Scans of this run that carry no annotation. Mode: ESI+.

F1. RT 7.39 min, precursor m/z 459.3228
#Product m/z;Relative
283.261;100.0
133.084;27.8
284.266;23.3
177.110;18.0
89.059;17.7
457.348;8.8
239.232;5.7
221.132;4.7
265.166;4.1

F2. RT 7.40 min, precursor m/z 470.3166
#Product m/z;Relative
283.260;100.0
284.263;23.7
239.234;11.3
89.059;8.2
109.100;5.2
188.102;5.2
205.097;5.2
133.084;5.1
470.323;5.1
166.088;4.7
210.112;4.4
261.189;4.3

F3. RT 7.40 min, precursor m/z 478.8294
#Product m/z;Relative
283.262;100.0
284.265;18.5
89.058;13.6
239.236;8.5
221.140;6.4
177.115;6.1
255.231;5.4
133.086;5.2

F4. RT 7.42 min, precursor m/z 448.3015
#Product m/z;Relative
283.262;100.0
284.265;51.6
239.237;42.1
89.058;22.5
255.226;18.8
133.088;18.0
98.982;13.8
329.701;12.7
171.143;11.6
83.085;11.4
445.244;9.3
165.094;9.0
121.097;8.5
90.061;8.2
137.032;7.9
404.823;7.9
446.227;7.9
416.345;7.7
95.084;7.4
446.396;7.4
124.079;7.1
375.204;6.9

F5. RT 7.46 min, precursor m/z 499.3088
#Product m/z;Relative
89.059;100.0
166.087;76.3
232.136;72.4
283.271;67.1
496.343;67.1
261.255;63.2
89.044;60.5
321.274;59.2
221.149;56.6
255.230;51.3
131.070;50.0
121.099;47.4
492.835;46.1
191.082;43.4
210.114;43.4
222.102;43.4
155.098;42.1
281.249;42.1
125.091;38.2
262.257;38.2
257.243;36.8
320.303;35.5

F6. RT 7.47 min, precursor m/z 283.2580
#Product m/z;Relative
119.082;100.0
264.236;93.6
97.099;90.3
265.229;90.3
182.165;80.7
98.101;70.9
226.885;70.9
198.156;64.5
266.254;54.8

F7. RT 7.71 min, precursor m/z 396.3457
#Product m/z;Relative
132.100;100.0
86.095;95.1
396.343;53.4
133.104;9.4
198.189;8.8
379.204;7.5
265.250;7.0
154.128;6.8
273.196;6.4
130.074;6.2
195.133;6.0
350.331;5.8
339.277;5.6
97.059;4.5
296.258;4.5
95.083;4.3
237.073;4.3
138.125;4.1
300.872;4.1

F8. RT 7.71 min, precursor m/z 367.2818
#Product m/z;Relative
365.295;100.0
365.173;33.0
135.110;32.0
251.073;31.1
229.192;29.1
109.096;27.2
137.006;27.2
219.199;27.2
97.102;26.2
105.066;25.2
175.140;24.3
207.212;24.3
116.977;23.3
280.263;22.3
307.139;22.3
251.121;21.4
285.067;20.4
280.110;19.4
315.304;19.4
299.275;18.4
301.268;17.5
179.181;16.5

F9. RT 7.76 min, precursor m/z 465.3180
#Product m/z;Relative
465.325;100.0
405.296;37.8
463.336;26.2
445.326;12.2
133.085;11.9
421.345;11.3
437.231;11.0
83.092;10.8
427.152;10.2
328.734;9.9
177.162;9.4
276.072;9.4
151.153;8.8
207.122;8.8
382.184;8.8
175.137;8.6
217.194;8.0
235.100;8.0
349.250;8.0
109.102;7.7
126.021;7.7
195.004;7.7

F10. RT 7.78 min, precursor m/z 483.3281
#Product m/z;Relative
481.350;100.0
483.330;18.9

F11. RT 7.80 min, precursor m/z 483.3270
#Product m/z;Relative
481.350;100.0
483.333;28.3

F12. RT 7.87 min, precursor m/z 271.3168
#Product m/z;Relative
271.316;100.0
230.071;49.3
97.065;42.2
85.101;40.8
151.149;38.0
219.862;35.2
253.120;35.2
269.768;29.6
187.151;26.8

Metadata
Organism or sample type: Homo sapiens
Acquired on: maXis impact HD
This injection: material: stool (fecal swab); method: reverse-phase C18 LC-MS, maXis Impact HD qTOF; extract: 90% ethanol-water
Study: American Gut Phase 1 - Metabolomics
